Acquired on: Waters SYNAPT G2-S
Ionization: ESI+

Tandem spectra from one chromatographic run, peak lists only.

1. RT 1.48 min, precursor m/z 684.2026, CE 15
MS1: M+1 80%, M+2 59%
- High: 207.033, 221.083, 266.999, 341.017, 355.067, 429.085
- Mid: 73.045, 147.065, 207.028, 281.052, 342.019, 400.982, 429.094, 684.202

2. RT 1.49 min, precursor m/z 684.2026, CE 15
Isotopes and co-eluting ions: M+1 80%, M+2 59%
- High: 207.032, 221.082, 266.998, 281.050, 341.019, 355.069, 429.089
- Mid: 147.065, 342.018, 343.014, 400.988, 430.088, 684.195, 684.208

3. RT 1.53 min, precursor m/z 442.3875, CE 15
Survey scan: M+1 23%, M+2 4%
- High: 442.386
- Mid: 85.028, 144.928, 147.067, 230.137, 296.884, 324.986, 326.909, 341.271, 342.012, 348.789, 356.014, 400.985, 401.261

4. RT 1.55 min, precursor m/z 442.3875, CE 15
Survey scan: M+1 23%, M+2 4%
- High: 442.385
- Mid: 80.947, 130.088, 144.930, 162.900, 166.138, 194.070, 316.923, 341.024, 341.266, 359.863, 360.876, 406.316, 438.777

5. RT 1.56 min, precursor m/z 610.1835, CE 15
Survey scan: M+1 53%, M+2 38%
- High: 221.084, 266.999, 281.051, 355.069
- Mid: 73.045, 147.063, 207.032, 267.999, 282.050, 356.069, 356.074, 357.070, 400.982, 610.178

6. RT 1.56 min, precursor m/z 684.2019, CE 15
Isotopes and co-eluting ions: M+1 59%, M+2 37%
- High: 207.032, 221.084, 266.998, 341.016, 355.068, 429.085, 430.087, 684.203
- Mid: 73.045, 147.066, 341.023, 342.014, 356.067, 431.083

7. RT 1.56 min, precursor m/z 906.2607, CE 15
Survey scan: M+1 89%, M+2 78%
- High: 221.084, 281.050, 341.017, 355.069, 356.071, 429.084, 906.263
- Mid: 147.065, 207.031, 282.052, 342.019, 357.070, 429.095, 430.090

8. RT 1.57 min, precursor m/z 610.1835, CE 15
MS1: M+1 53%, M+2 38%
- High: 221.083, 266.997, 281.050, 355.069
- Mid: 73.047, 147.064, 267.999, 268.998, 356.064, 356.073, 357.068, 400.984, 402.985, 610.186

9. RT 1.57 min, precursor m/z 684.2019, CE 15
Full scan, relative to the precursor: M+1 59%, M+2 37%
- High: 207.032, 221.085, 341.018, 342.021, 429.087
- Mid: 73.047, 147.065, 266.998, 281.052, 324.984, 343.014, 355.068, 430.088, 684.198

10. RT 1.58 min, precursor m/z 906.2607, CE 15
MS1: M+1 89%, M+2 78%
- High: 221.085, 222.082, 281.052, 282.051, 341.016, 342.017, 355.069, 356.073, 429.088, 430.092, 906.270
- Mid: 207.036, 267.003, 357.067

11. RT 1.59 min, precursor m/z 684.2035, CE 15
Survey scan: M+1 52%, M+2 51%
- High: 221.083, 281.052, 316.248, 341.016, 342.018, 344.279, 355.068, 372.310, 429.089, 684.203
- Mid: 147.064, 207.033, 266.998, 288.211

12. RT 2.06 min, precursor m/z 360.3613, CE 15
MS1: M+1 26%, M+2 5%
- High: 360.362
- Mid: 91.053, 268.299, 269.302
- Low: 65.037, 92.056, 160.903, 195.090, 207.169, 246.059, 267.908, 302.009, 331.276, 342.017

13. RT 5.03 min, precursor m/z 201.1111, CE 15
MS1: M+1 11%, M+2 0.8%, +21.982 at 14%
- High: 84.079, 85.028, 102.968, 112.110
- Mid: 110.062

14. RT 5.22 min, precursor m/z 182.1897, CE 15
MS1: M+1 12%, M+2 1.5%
- High: 182.187
- Mid: 83.083, 83.086, 106.066, 140.051

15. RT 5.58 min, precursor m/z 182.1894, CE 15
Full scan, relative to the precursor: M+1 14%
- High: 95.058, 98.974, 165.099, 182.189
- Mid: 83.082, 122.979

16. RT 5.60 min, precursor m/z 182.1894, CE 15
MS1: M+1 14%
- High: 182.192
- Mid: 83.087, 115.054, 137.105, 165.101

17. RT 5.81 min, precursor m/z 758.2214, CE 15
- High: 221.083, 281.050
- Mid: 147.064, 207.031, 266.997, 282.054, 326.966, 341.012, 341.023, 355.068, 415.035, 417.035, 503.104, 758.230

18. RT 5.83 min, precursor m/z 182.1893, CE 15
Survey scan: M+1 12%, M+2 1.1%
- High: 102.951, 182.187
- Mid: 83.080, 83.085, 96.065, 98.977, 110.057, 114.099, 141.068

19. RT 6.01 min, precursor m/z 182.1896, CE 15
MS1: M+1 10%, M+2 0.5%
- High: 55.054, 98.974, 110.877, 110.912, 167.116, 182.186

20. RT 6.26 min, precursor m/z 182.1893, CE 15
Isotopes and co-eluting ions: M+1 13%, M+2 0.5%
- High: 83.084, 84.883, 98.095, 98.974, 101.058, 121.075, 126.039, 137.107, 165.102, 172.802

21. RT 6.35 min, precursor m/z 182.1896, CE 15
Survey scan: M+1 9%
- High: 100.074, 101.115, 182.187

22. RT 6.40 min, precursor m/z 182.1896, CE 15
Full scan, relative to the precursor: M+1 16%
- High: 83.087, 97.062, 115.084, 137.034, 137.107, 182.187
- Mid: 136.085, 167.153

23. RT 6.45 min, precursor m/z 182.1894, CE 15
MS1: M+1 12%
- High: 95.059, 100.112, 121.073, 150.087, 166.106, 167.155, 182.186
- Mid: 98.970, 110.094, 136.084, 155.116, 182.193

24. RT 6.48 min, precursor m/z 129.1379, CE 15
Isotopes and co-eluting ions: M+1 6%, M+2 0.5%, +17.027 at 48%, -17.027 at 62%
- High: 84.080, 85.082, 112.111
- Mid: 78.433, 117.456

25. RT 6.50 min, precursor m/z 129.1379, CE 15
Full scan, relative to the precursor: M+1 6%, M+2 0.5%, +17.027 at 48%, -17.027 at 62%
- High: 70.695, 94.008, 112.110, 112.114

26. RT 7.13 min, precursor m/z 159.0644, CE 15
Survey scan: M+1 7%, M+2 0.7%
- High: 84.081, 114.144, 142.253, 150.870

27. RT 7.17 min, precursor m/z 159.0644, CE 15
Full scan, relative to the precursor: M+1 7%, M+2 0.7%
- High: 158.122

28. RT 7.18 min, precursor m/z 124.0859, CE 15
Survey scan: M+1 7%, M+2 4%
- High: 93.045, 94.233, 124.087
- Mid: 96.068

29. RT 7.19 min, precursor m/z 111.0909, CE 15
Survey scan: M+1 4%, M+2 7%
- High: 70.051, 106.451, 111.094
- Mid: 109.252

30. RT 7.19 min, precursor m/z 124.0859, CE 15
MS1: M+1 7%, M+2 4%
- High: 84.055, 124.085

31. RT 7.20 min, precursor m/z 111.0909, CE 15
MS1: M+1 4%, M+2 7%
- High: 70.066

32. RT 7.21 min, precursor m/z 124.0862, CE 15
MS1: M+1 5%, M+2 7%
- High: 83.058, 111.094, 124.084, 124.088

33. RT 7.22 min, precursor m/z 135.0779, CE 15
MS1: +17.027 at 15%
- High: 93.044, 107.058
- Mid: 68.037, 80.048, 110.071, 121.075

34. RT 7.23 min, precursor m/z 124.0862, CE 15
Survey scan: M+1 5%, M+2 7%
- High: 84.054, 124.087

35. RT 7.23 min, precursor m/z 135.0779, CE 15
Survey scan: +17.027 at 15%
- High: 93.042, 96.068, 97.076, 109.078, 110.071, 122.096

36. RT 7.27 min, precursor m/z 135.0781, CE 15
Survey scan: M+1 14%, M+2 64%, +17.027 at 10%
- High: 93.042, 123.962

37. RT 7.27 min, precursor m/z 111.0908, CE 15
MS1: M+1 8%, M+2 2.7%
- High: 94.064, 111.090

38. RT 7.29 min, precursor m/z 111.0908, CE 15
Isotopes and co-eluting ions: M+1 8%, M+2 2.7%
- High: 95.452, 111.092

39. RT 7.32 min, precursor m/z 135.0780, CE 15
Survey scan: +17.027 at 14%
- High: 70.065, 93.042, 93.046, 94.053, 108.064, 121.076

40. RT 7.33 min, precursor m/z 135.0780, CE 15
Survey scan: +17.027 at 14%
- High: 93.045
- Mid: 79.052, 94.052

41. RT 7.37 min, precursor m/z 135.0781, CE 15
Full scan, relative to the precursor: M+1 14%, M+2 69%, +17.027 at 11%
- High: 65.037, 93.045, 135.079
- Mid: 94.051

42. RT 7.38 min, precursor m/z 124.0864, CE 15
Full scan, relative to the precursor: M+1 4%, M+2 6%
- High: 109.074

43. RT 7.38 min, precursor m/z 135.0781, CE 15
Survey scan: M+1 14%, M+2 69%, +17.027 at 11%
- High: 93.044, 94.065
- Mid: 84.054, 95.070, 98.058, 107.060, 121.071, 122.082, 123.089

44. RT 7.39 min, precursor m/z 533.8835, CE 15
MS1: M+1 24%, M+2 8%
- High: 163.989, 222.152, 246.895, 247.903, 288.902, 288.909, 289.903, 300.908, 304.900, 415.858, 430.126, 431.856, 474.868, 475.864

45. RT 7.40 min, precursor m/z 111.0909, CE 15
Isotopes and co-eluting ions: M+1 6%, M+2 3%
- High: 81.041, 93.042, 96.079, 111.087

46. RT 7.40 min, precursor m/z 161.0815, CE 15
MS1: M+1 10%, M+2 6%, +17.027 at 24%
- High: 93.043, 95.057, 96.079, 120.045, 120.055, 121.061, 124.098, 136.088, 145.053, 146.095, 161.083
- Mid: 121.066, 133.062, 135.090

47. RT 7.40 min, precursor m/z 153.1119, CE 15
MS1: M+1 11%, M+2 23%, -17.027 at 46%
- High: 94.064, 95.058, 98.066, 107.058, 110.095, 112.061, 126.099, 135.095, 153.115

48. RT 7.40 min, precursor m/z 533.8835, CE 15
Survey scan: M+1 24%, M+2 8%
- High: 153.058, 245.888, 248.984, 257.886, 260.907, 267.107, 288.907, 293.126, 300.913, 309.073, 372.164, 448.138, 503.106, 533.880

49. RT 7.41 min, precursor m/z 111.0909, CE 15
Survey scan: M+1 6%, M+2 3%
- High: 95.060, 111.089

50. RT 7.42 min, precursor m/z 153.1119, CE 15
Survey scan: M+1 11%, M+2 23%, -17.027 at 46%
- High: 111.091, 112.085, 122.065, 153.112

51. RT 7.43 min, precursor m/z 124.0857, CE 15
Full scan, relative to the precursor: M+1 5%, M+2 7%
- High: 108.424

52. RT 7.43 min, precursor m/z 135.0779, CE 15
- High: 93.042, 93.048, 94.047
- Mid: 67.028, 94.050, 94.055, 107.060, 111.091, 123.078

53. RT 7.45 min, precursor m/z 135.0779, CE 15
- High: 93.042, 93.239, 135.078

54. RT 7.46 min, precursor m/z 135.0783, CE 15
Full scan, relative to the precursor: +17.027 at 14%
- High: 93.043
- Mid: 80.050, 94.054, 107.061, 110.072, 122.083

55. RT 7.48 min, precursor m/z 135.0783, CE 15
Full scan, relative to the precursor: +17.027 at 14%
- High: 83.059, 93.044, 94.040

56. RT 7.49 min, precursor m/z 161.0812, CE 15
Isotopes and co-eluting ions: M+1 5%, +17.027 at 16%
- High: 67.028, 70.040, 106.065, 119.965, 120.054, 121.066, 122.070, 145.053, 146.062, 146.069, 147.088, 149.080, 159.069, 161.078

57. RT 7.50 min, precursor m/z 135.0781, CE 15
- High: 93.045, 94.053, 121.028

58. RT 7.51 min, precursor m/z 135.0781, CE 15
- High: 68.035, 93.045, 94.051
- Mid: 80.043, 117.078, 135.077

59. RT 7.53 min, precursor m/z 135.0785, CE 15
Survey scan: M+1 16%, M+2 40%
- High: 66.034, 89.040, 93.043, 108.064

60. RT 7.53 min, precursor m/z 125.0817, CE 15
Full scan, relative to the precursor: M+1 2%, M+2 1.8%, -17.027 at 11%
- High: 83.060

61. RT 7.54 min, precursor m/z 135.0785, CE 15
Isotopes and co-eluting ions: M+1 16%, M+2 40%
- High: 93.045, 104.903, 121.077, 135.075

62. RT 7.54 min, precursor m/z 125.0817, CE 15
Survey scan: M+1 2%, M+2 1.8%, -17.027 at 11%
- High: 111.093, 125.080

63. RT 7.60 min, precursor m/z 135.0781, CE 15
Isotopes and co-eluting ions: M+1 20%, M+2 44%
- High: 68.037, 80.046, 93.042, 109.072, 120.067, 121.075
- Mid: 69.046, 93.047, 94.051, 119.060

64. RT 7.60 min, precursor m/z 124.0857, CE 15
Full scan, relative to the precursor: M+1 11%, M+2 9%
- High: 84.055

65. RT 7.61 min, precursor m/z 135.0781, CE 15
- High: 93.042, 93.046
- Mid: 127.984

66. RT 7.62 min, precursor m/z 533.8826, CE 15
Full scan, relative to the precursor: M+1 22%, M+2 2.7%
- High: 198.877, 257.889, 281.057, 282.052, 288.904, 288.912, 380.798, 415.037, 415.857, 420.164, 445.507, 474.408, 474.871, 498.195

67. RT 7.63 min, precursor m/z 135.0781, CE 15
- High: 93.043, 94.053, 119.946
- Mid: 93.046

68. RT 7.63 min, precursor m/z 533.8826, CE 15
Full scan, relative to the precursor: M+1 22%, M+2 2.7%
- High: 142.885, 186.878, 198.874, 245.884, 258.895, 258.900, 288.907, 300.911, 301.036, 304.905, 415.033, 474.867, 475.874, 476.868

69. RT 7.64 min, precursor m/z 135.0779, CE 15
- High: 78.035, 94.051, 107.060

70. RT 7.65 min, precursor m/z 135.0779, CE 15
- High: 93.043, 95.059, 109.076, 117.043
- Mid: 121.076, 122.098

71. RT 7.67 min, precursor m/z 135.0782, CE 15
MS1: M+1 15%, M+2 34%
- High: 93.044
- Mid: 54.448, 65.630

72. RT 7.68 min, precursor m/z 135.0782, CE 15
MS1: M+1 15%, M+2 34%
- High: 65.037, 80.049, 82.064, 94.065, 95.060, 97.074, 98.054, 108.068, 108.080, 109.076, 119.059

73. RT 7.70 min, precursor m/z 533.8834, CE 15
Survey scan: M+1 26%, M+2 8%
- High: 120.920, 159.062, 188.088, 241.097, 324.985, 326.960, 347.314, 366.190, 377.663, 447.398, 451.822, 510.541, 522.177, 529.564

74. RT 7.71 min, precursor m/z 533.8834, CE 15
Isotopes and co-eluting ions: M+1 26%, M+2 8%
- High: 146.923, 147.064, 155.144, 167.086, 178.113, 187.059, 246.941, 258.072, 281.054, 309.160, 326.968, 334.776, 335.115, 517.266

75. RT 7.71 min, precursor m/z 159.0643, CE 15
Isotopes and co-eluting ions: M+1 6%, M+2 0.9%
- High: 85.028, 148.952

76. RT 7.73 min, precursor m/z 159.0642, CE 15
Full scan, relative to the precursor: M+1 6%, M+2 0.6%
- High: 96.080

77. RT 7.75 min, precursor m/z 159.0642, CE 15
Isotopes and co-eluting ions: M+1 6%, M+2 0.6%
- High: 128.062

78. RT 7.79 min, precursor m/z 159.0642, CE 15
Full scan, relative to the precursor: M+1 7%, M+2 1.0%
- High: 133.062

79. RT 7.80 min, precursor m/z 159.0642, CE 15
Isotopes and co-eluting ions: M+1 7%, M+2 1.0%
- High: 91.054, 116.057, 118.044, 121.084, 130.078, 133.066

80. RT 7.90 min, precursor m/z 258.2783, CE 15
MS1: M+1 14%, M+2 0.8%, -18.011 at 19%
- High: 240.271, 258.275, 258.281
- Mid: 69.069, 79.054, 99.977, 110.953, 149.092, 155.085, 159.112, 184.097, 187.102, 188.092, 215.083

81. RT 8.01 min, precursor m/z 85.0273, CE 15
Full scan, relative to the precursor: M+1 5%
- High: 78.018

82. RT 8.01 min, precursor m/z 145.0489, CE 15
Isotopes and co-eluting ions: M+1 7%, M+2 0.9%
- High: 112.111, 130.080
- Mid: 90.574

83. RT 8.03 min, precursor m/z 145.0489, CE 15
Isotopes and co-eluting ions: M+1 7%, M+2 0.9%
- High: 112.112
- Mid: 72.080

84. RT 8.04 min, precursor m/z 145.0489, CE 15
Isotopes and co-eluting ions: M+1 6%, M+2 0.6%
- High: 57.800, 84.081, 85.078, 112.110

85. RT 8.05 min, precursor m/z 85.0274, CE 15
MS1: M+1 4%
- High: 56.588

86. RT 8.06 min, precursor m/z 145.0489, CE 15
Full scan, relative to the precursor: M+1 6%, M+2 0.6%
- High: 84.079, 96.079, 112.107

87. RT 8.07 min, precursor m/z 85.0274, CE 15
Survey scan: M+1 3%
- High: 73.494

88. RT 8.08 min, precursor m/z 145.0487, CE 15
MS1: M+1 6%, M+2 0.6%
- High: 101.118

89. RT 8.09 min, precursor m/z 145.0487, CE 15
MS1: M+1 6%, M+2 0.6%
- High: 78.033, 126.582

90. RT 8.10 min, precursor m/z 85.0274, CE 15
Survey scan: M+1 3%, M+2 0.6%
- High: 82.298

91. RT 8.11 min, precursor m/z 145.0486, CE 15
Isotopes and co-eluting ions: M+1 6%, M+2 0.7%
- High: 84.079, 84.479, 129.031
